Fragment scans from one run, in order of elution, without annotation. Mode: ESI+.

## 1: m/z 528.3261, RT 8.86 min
209.132: 100
362.067: 57
251.143: 39
405.219: 27
225.128: 22
446.224: 20
363.070: 19
329.188: 19
355.209: 18
330.193: 16
302.170: 12
358.972: 12
315.173: 11
356.203: 11

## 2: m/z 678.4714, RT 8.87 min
353.269: 100
381.299: 82
354.269: 23
382.307: 19
237.224: 16
339.289: 11
676.476: 8
355.280: 7
675.456: 6
537.452: 6
327.252: 5
311.255: 5
538.459: 4
523.468: 4

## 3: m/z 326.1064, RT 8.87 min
199.967: 100
242.249: 60
201.960: 16
243.246: 11
324.324: 9
166.986: 7
200.973: 6
165.978: 5
167.988: 3

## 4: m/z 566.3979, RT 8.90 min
191.144: 100
399.270: 33
239.146: 32
197.080: 18
351.264: 17
192.146: 16
246.157: 11
251.049: 10
206.006: 9
232.064: 9
225.162: 8
337.221: 8
404.209: 8
240.148: 8

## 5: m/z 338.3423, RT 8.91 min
256.264: 100
254.247: 54
336.265: 45
282.284: 40
191.146: 35
198.182: 30
294.276: 28
219.214: 27
336.324: 27
185.168: 26
205.192: 26
184.174: 26
240.233: 25
320.169: 24

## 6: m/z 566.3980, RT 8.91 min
191.143: 100
399.271: 44
351.276: 26
400.267: 24
305.202: 21
523.300: 18
215.176: 17
196.104: 17
325.255: 16
258.189: 16
295.207: 16
185.132: 15
429.290: 15
222.186: 15

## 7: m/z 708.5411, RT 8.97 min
708.539: 100
690.531: 28
691.533: 26
222.095: 12
384.324: 9
537.496: 7
180.090: 7
672.511: 7
654.479: 7
705.514: 6
544.197: 5
705.436: 5
565.478: 5
332.154: 5

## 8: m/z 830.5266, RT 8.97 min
813.502: 100
641.353: 88
413.223: 47
814.499: 47
642.359: 38
311.295: 32
659.380: 25
414.220: 23
339.182: 21
661.373: 17
229.140: 17
828.515: 15
659.347: 13
358.200: 13

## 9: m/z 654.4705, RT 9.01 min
654.469: 100
244.079: 71
311.294: 53
312.297: 13
245.082: 11
618.460: 5
226.070: 4
619.464: 3
616.443: 3
247.135: 2

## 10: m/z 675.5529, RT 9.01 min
349.272: 100
355.287: 63
350.274: 28
265.141: 18
617.395: 18
381.298: 17
575.499: 13
351.289: 11
275.125: 10
311.149: 10
327.254: 9
239.233: 9
445.260: 9
618.406: 8

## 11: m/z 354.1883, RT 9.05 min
354.189: 100
228.048: 34
268.075: 10
229.048: 7
282.097: 4
254.061: 3
283.104: 3
251.045: 3
316.099: 2
297.107: 2
295.116: 2
299.158: 2
335.130: 2
230.052: 2

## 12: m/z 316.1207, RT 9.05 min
260.060: 100
316.119: 53
262.057: 18
197.082: 15
300.088: 12
314.248: 10
261.059: 9
232.068: 8
238.115: 6
244.045: 6
302.099: 6
260.896: 6
198.087: 5
269.054: 5

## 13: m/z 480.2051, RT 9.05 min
295.210: 100
313.221: 54
296.211: 36
229.125: 13
197.133: 12
278.203: 12
225.130: 12
297.201: 10
222.136: 10
277.199: 9
314.223: 7
193.100: 7
233.182: 7
196.144: 6

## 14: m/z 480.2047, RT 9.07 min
295.210: 100
296.215: 36
313.222: 33
197.138: 13
187.153: 9
223.091: 9
241.120: 9
297.201: 9
478.444: 9
261.224: 7
225.166: 7
234.933: 7
398.302: 6
477.294: 6

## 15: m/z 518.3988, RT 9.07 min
295.206: 100
247.208: 42
191.143: 36
296.208: 33
239.145: 28
251.048: 19
377.190: 18
311.296: 17
248.213: 13
297.181: 8
297.213: 8
260.217: 8
424.394: 7
378.184: 7

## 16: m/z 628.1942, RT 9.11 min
355.071: 100
299.061: 62
285.008: 61
223.064: 56
356.069: 44
625.491: 42
225.040: 42
359.027: 42
290.196: 33
357.070: 29
626.491: 26
281.051: 22
286.011: 18
341.018: 17

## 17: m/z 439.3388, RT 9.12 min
439.340: 100
338.343: 10
257.262: 9
256.265: 8
437.329: 7
182.090: 7
328.190: 6
351.184: 6
199.036: 5
337.216: 5
298.209: 5
272.120: 4
297.185: 4
240.261: 4

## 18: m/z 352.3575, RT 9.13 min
352.361: 100
212.199: 29
254.244: 20
268.263: 18
296.300: 17
226.215: 17
310.315: 17
270.280: 11
293.128: 10
184.167: 10
228.046: 10
310.345: 9
199.965: 9
282.270: 9

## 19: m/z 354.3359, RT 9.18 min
352.353: 100
354.341: 66
312.327: 26
198.186: 24
226.216: 20
197.120: 17
200.972: 15
282.274: 15
179.143: 14
283.281: 14
270.269: 13
293.106: 12
228.047: 11
269.264: 11

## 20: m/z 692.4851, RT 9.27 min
355.283: 100
367.283: 70
395.313: 23
356.286: 17
525.300: 16
368.293: 14
364.357: 14
365.360: 9
397.340: 9
396.316: 9
551.475: 9
352.356: 9
252.240: 9
239.237: 8

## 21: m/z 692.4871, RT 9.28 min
355.282: 100
367.282: 41
368.287: 14
356.289: 14
313.273: 13
327.253: 12
395.315: 12
352.362: 11
364.357: 9
551.468: 8
523.478: 8
365.364: 8
381.297: 6
413.267: 6

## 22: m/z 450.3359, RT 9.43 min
450.336: 100
368.258: 18
369.261: 2
352.232: 1
339.209: 1
260.195: 1
191.147: 1
306.161: 1
271.107: 1
243.162: 1
389.374: 1
313.193: 1
368.193: 1
229.164: 1

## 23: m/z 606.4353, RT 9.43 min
295.206: 100
322.164: 17
356.116: 17
276.159: 15
281.157: 13
235.133: 12
189.125: 10
443.291: 9
494.311: 7
217.159: 7
258.148: 7
554.210: 6
606.427: 6
263.127: 6

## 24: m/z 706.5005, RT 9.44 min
353.268: 100
381.301: 65
354.271: 21
382.303: 15
237.223: 9
355.274: 6
265.252: 5
311.261: 5
565.482: 5
563.480: 5
219.208: 3
327.254: 3

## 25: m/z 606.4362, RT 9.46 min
276.160: 100
295.202: 36
258.148: 26
336.182: 26
434.299: 25
606.434: 22
322.167: 20
217.124: 19
435.290: 17
259.152: 16
464.306: 13
589.456: 11
235.131: 10
277.165: 10

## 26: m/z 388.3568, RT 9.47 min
388.354: 100
213.045: 18
167.992: 17
256.262: 17
249.220: 13
285.296: 12
284.302: 12
166.985: 10
210.190: 10
277.976: 9
370.334: 9
176.142: 9
276.105: 9
386.239: 8

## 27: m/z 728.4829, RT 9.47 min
587.465: 100
685.442: 68
588.466: 47
589.481: 29
728.491: 28
403.280: 25
686.447: 25
381.299: 23
605.476: 16
441.235: 15
404.283: 12
606.475: 11
687.445: 11
537.485: 10

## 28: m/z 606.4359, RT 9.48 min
276.159: 100
295.205: 84
464.309: 80
434.292: 51
430.319: 47
336.177: 45
606.439: 44
277.161: 40
217.123: 40
258.153: 40
235.133: 39
322.168: 36
364.174: 33
589.453: 29

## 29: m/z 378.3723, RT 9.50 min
378.370: 100
280.269: 18
296.296: 18
261.261: 13
209.046: 11
176.055: 8
276.277: 8
168.004: 7
358.254: 7
210.190: 7
223.207: 7
237.224: 6
332.183: 6
181.072: 6

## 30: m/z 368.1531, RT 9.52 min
199.966: 100
200.969: 13
201.962: 12
166.988: 6
165.977: 5

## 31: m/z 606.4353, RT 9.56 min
322.164: 100
276.159: 51
434.289: 25
304.154: 25
323.165: 15
546.419: 11
262.145: 10
388.286: 9
606.427: 8
603.367: 7
235.132: 6
277.160: 6
435.293: 6
217.125: 5

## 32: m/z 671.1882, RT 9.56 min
504.202: 100
505.206: 23
506.200: 11
191.141: 5
533.457: 5
330.096: 4
356.114: 4
448.143: 4
314.064: 3

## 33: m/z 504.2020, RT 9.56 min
251.048: 100
267.210: 16
323.207: 12
254.167: 11
354.216: 11
377.190: 10
269.061: 9
330.089: 9
293.154: 9
175.109: 8
336.319: 8
421.771: 8
380.051: 8
225.094: 7

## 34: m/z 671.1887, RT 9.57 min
504.203: 100
505.207: 31
295.204: 13
533.457: 13
506.202: 12
399.266: 7
237.081: 5
257.100: 5
507.211: 5
191.143: 5
668.500: 4
534.475: 4
507.429: 3
562.333: 3

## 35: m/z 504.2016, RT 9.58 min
251.046: 100
252.048: 33
334.158: 29
504.208: 25
390.216: 20
319.148: 18
330.099: 18
265.144: 17
184.889: 16
269.966: 15
501.348: 15
198.034: 14
391.210: 14
500.534: 14

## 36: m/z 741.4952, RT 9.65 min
741.496: 100
551.502: 46
697.438: 32
552.501: 14
241.072: 14
698.432: 12
603.530: 9
577.477: 9
720.526: 9
195.003: 8
553.508: 7
263.235: 7
600.472: 6
721.513: 6

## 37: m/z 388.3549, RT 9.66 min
304.172: 100
386.250: 59
388.350: 12
306.175: 10
305.173: 8
343.201: 7
168.001: 5
386.334: 5
354.300: 5
284.304: 4
207.099: 3
304.266: 3

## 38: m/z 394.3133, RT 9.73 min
392.385: 100
310.311: 45
275.272: 28
271.978: 9
374.204: 9
227.228: 8
392.347: 8
255.241: 8
228.262: 7
292.316: 7
311.276: 7
199.958: 7
185.177: 7
212.937: 7

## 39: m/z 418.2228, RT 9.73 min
167.994: 100
418.225: 70
415.410: 25
169.989: 17
170.099: 10
192.051: 7
320.172: 7
181.160: 7
251.911: 7
251.084: 6
355.038: 6
371.218: 6
179.993: 5
385.239: 5

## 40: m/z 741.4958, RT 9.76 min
741.500: 100
551.501: 44
552.512: 14
697.458: 11
241.073: 9
195.003: 8
378.370: 7
720.507: 6
366.376: 5
197.082: 5
739.459: 5
720.554: 4
698.443: 4
595.381: 3

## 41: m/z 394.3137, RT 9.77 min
392.391: 100
310.310: 20
240.232: 14
177.164: 13
275.282: 12
311.323: 8
196.174: 7
233.973: 7
213.201: 7
201.159: 7
209.061: 7
226.221: 7
198.104: 6
191.175: 6

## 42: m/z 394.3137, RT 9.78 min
392.386: 100
310.311: 16
199.967: 12
226.131: 10
294.289: 8
275.284: 7
321.004: 7
256.259: 7
308.291: 7
196.167: 7
245.187: 6
318.228: 6
219.214: 6
167.998: 6

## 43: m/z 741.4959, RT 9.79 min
741.499: 100
551.499: 25
552.508: 14
195.002: 9
697.444: 7
720.511: 7
553.512: 6
721.521: 5
241.068: 4
345.271: 4
603.527: 4
698.452: 4
468.260: 3
594.374: 3

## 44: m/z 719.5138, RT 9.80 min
577.481: 100
719.512: 63
579.360: 56
381.297: 54
593.377: 50
578.485: 40
453.220: 36
327.077: 24
467.234: 23
367.281: 22
594.376: 20
575.504: 16
579.494: 15
580.364: 15

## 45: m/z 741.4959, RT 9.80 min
741.497: 100
551.502: 30
195.002: 9
552.503: 7
601.482: 3
601.505: 3
697.448: 3
721.525: 3
699.447: 3
603.537: 2
720.509: 2
593.380: 2
700.462: 2
580.362: 2

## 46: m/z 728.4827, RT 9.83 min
591.495: 100
685.442: 68
686.446: 33
587.464: 25
728.481: 19
366.370: 16
381.300: 15
565.479: 14
265.253: 12
415.221: 12
339.290: 10
319.258: 10
588.463: 7
367.285: 6

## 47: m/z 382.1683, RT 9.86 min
199.966: 100
298.310: 73
299.313: 32
380.389: 15
201.959: 11
200.969: 9
166.983: 8
165.978: 8
202.963: 4

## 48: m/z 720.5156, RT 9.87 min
367.281: 100
381.298: 58
593.375: 55
720.525: 44
579.362: 42
355.282: 35
577.481: 24
368.287: 24
453.221: 23
327.078: 22
369.291: 18
467.228: 16
395.309: 15
594.373: 15

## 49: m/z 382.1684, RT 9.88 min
298.310: 100
199.966: 97
299.313: 27
380.388: 22
284.294: 16
201.961: 11
200.969: 7
300.322: 5
165.976: 4

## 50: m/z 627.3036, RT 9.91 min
363.172: 100
216.909: 70
289.152: 58
205.060: 51
279.077: 48
364.183: 18
194.989: 13
257.063: 12
365.185: 11
189.166: 11
223.064: 10
625.433: 10
203.078: 9
192.953: 9

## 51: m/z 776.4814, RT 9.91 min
776.483: 100
719.508: 34
774.550: 17
773.552: 14
720.513: 12
339.287: 10
593.381: 9
197.138: 5
366.363: 5
355.073: 5
184.072: 5
579.357: 5
722.881: 5
506.262: 4

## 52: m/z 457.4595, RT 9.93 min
438.431: 100
378.412: 76
396.437: 47
185.127: 42
420.412: 32
379.419: 28
366.406: 28
347.363: 26
320.337: 25
329.261: 24
380.435: 22
169.991: 21
414.419: 21
442.433: 21

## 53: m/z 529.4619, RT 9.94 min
224.238: 100
270.246: 55
203.181: 41
191.182: 34
323.257: 31
529.460: 30
248.091: 27
231.206: 25
245.226: 25
175.148: 25
337.275: 20
526.263: 19
345.218: 19
217.156: 19

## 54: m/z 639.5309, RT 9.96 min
323.270: 100
341.283: 49
324.258: 49
639.529: 24
569.449: 20
342.279: 17
369.308: 11
305.258: 10
306.275: 8
403.317: 8
241.111: 8
351.289: 7
637.366: 7
193.099: 7

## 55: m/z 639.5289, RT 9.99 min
323.270: 100
324.253: 64
341.281: 63
305.257: 46
639.530: 39
342.282: 18
325.254: 17
369.310: 17
306.269: 14
351.301: 13
277.266: 10
359.297: 7
209.189: 7
352.306: 7

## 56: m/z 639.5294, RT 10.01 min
323.270: 100
341.279: 85
324.256: 76
639.529: 32
305.260: 30
325.259: 26
359.290: 24
342.284: 20
351.300: 15
352.290: 11
369.309: 11
474.195: 10
209.192: 10
333.291: 9

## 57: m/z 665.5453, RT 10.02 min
367.296: 100
552.348: 76
349.282: 57
350.270: 49
521.455: 48
395.326: 43
662.523: 39
351.270: 35
369.312: 31
663.498: 31
522.456: 29
235.202: 28
492.331: 27
377.322: 27

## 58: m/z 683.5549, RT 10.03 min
683.559: 100
385.305: 66
352.285: 42
349.285: 35
369.309: 31
351.298: 30
235.205: 24
547.469: 24
350.264: 24
367.306: 24
368.284: 23
339.310: 18
680.499: 16
386.301: 15

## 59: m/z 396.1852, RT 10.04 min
199.966: 100
394.345: 65
200.967: 16
191.180: 5
394.424: 5
257.258: 4
215.965: 4
324.257: 4
193.106: 4
179.139: 4
230.154: 4
349.029: 4
223.224: 3
301.135: 3

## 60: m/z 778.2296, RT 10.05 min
355.068: 100
776.480: 71
356.072: 44
299.060: 42
359.031: 36
357.070: 26
429.089: 23
223.062: 21
719.515: 16
358.073: 16
371.103: 15
360.026: 14
281.050: 13
341.014: 12

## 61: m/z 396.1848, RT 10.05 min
199.966: 100
394.346: 38
379.315: 7
166.986: 6
202.965: 5
200.971: 5
201.960: 5
394.309: 5
273.144: 5
319.316: 4
248.948: 4
323.252: 4
165.973: 4
167.993: 4

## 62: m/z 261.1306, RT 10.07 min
261.130: 100
193.168: 12
203.112: 11
234.118: 9
205.142: 7

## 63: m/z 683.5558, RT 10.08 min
385.305: 100
683.557: 78
349.283: 57
403.317: 44
367.294: 38
339.304: 27
368.281: 24
350.272: 23
386.309: 22
369.308: 19
351.301: 17
352.301: 16
665.544: 14
235.205: 11

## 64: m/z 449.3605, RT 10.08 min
449.354: 100
447.290: 28
337.239: 16
325.990: 10
394.338: 8
370.223: 7
316.102: 7
446.480: 7
196.109: 7
207.211: 7
277.249: 7
168.000: 6
248.926: 6
428.339: 6

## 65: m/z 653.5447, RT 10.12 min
355.294: 100
337.287: 95
351.295: 70
369.312: 68
338.267: 49
352.303: 38
653.543: 37
319.273: 34
341.279: 32
323.270: 32
320.274: 26
333.290: 24
223.206: 22
339.263: 20

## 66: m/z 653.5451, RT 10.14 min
355.296: 100
369.310: 81
337.281: 81
653.543: 77
352.288: 73
351.303: 68
323.265: 64
338.272: 63
341.279: 45
324.259: 36
356.298: 34
305.261: 33
319.276: 31
638.525: 23

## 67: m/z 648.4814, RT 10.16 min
378.227: 100
646.251: 78
286.143: 60
304.153: 41
265.174: 40
406.220: 34
193.118: 30
379.228: 29
490.354: 28
648.479: 27
360.222: 26
245.115: 26
177.089: 25
350.155: 21

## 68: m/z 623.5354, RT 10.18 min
341.279: 100
323.271: 100
324.255: 45
209.194: 28
397.343: 26
622.034: 22
568.203: 21
351.301: 20
305.264: 18
359.286: 17
369.312: 16
327.178: 15
342.282: 12
277.265: 11

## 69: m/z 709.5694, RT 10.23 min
565.482: 100
355.285: 82
709.578: 43
566.485: 38
411.322: 33
706.527: 29
239.237: 23
356.289: 18
393.311: 17
394.300: 17
412.329: 17
183.066: 15
413.279: 15
413.326: 15

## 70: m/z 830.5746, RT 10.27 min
830.571: 100
828.561: 17
770.553: 11
827.599: 6
768.538: 6
718.455: 5
619.369: 5
827.551: 5
552.309: 5
719.461: 4
772.555: 4
746.619: 4
289.160: 4
812.608: 4

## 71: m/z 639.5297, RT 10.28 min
323.270: 100
369.311: 81
351.299: 78
341.280: 67
352.290: 61
324.257: 59
305.259: 47
333.286: 31
639.528: 27
229.074: 26
237.217: 21
209.192: 19
387.324: 16
325.259: 16

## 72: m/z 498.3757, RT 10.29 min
207.117: 100
241.103: 11
208.120: 10
496.471: 9
495.388: 6
496.412: 5
343.352: 5
347.860: 5
209.122: 4
390.359: 4
268.266: 4
224.117: 4
287.268: 4
205.096: 4

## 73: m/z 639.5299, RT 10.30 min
324.253: 100
323.269: 86
352.283: 82
351.300: 74
341.280: 70
369.311: 55
639.533: 34
237.221: 33
342.276: 29
211.063: 27
370.311: 25
296.186: 24
333.290: 23
305.257: 19

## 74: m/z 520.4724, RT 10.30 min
224.238: 100
270.244: 38
225.241: 21
271.239: 5
518.471: 4

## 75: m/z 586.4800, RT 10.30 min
586.482: 100
285.220: 5
584.516: 5
240.130: 4
322.197: 4
584.566: 4
283.270: 3
488.407: 3
583.631: 3
389.254: 3
307.228: 3
583.562: 3
250.079: 3
572.458: 3

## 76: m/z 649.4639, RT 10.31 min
649.464: 100
647.446: 27
537.338: 24
213.076: 15
535.323: 8
538.343: 6
369.313: 5
589.453: 5
365.194: 3
423.198: 3
426.212: 3
478.323: 3
587.433: 3
590.438: 3

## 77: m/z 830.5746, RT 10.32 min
830.576: 100
770.550: 14
828.560: 9
771.560: 9
334.164: 6
352.176: 6
718.457: 5
353.176: 4
756.514: 3
659.421: 3
293.100: 3
658.427: 3
755.510: 3
768.534: 2

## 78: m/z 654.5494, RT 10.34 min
337.288: 100
355.296: 82
651.468: 80
338.267: 63
369.315: 61
341.289: 53
323.268: 45
654.541: 36
652.463: 34
352.290: 31
652.498: 28
291.276: 27
342.283: 27
339.293: 26

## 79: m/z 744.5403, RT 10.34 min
744.540: 100
741.495: 33
742.507: 32
195.004: 15
251.093: 14
367.284: 11
551.500: 10
308.149: 10
395.321: 9
381.299: 8
632.418: 7
591.503: 6
684.509: 6
309.153: 6

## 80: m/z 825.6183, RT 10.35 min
334.164: 100
352.175: 74
335.167: 23
288.157: 22
316.153: 15
353.173: 13
755.503: 9
464.296: 7
332.145: 7
197.078: 7
390.208: 6
286.139: 6
243.135: 6
290.172: 6

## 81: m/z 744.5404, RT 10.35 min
744.540: 100
742.516: 38
741.501: 30
684.522: 13
251.092: 10
688.508: 10
551.501: 10
195.008: 8
308.148: 8
605.511: 8
572.396: 6
309.155: 6
632.404: 6
711.525: 6

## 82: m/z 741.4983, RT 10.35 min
308.150: 100
741.496: 76
551.504: 24
309.155: 22
684.516: 20
197.083: 19
739.499: 15
290.138: 14
262.140: 13
195.003: 12
552.507: 12
699.456: 9
280.153: 8
460.266: 7

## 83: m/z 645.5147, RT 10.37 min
213.076: 100
211.059: 25
535.322: 18
195.067: 17
645.516: 15
589.438: 11
177.056: 10
370.321: 10
353.288: 10
214.081: 9
351.299: 8
352.304: 8
391.282: 8
477.318: 8

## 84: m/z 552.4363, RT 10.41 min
552.437: 100
550.534: 12
550.625: 6
549.498: 3
310.305: 2
355.070: 2
549.534: 2
198.117: 2
474.335: 2
411.405: 1
199.151: 1
463.486: 1
454.395: 1
313.166: 1

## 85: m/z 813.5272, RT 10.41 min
813.527: 100
689.433: 67
483.235: 62
622.379: 44
653.420: 44
654.424: 43
755.495: 42
553.310: 42
671.450: 36
468.236: 36
752.573: 34
366.226: 31
611.424: 29
198.084: 28

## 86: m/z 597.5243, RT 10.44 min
597.530: 100
579.356: 18
453.218: 17
323.239: 12
327.080: 11
342.275: 10
301.052: 8
427.701: 8
311.309: 7
191.011: 7
595.438: 7
595.489: 7
595.393: 7
297.235: 7

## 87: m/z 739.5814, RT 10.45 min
308.149: 100
737.473: 65
262.143: 15
290.139: 13
309.154: 13
280.155: 12
719.516: 10
244.133: 10
575.423: 10
326.157: 9
551.503: 8
576.430: 8
720.525: 8
306.130: 6

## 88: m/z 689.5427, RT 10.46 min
689.543: 100
575.467: 32
391.293: 25
392.296: 10
576.466: 10
672.531: 8
547.467: 5
671.527: 5
373.281: 5
321.241: 4
374.269: 3
687.533: 3
686.480: 2
577.473: 2

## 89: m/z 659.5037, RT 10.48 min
659.504: 100
657.489: 60
656.485: 55
546.374: 45
544.364: 26
432.235: 10
227.093: 9
547.381: 9
545.356: 8
547.429: 5
434.251: 5
433.240: 5
297.208: 4
416.240: 3

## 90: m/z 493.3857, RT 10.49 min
493.388: 100
381.260: 91
269.136: 21
382.268: 19
270.139: 9
491.445: 5
383.407: 5
211.150: 4
358.273: 4
491.316: 3
173.859: 3

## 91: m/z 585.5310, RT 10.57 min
585.532: 100
353.349: 60
339.339: 49
322.311: 21
336.328: 18
582.599: 8
583.415: 6
583.614: 5
346.273: 5
533.266: 5
566.578: 4
583.507: 4
351.223: 3
385.354: 3

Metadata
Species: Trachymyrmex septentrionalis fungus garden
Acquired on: maXis
Extract: dichloromethane/methanol
Material: fungus garden
Method: C18 reversed phase, ESI, maXis Q-TOF
Title: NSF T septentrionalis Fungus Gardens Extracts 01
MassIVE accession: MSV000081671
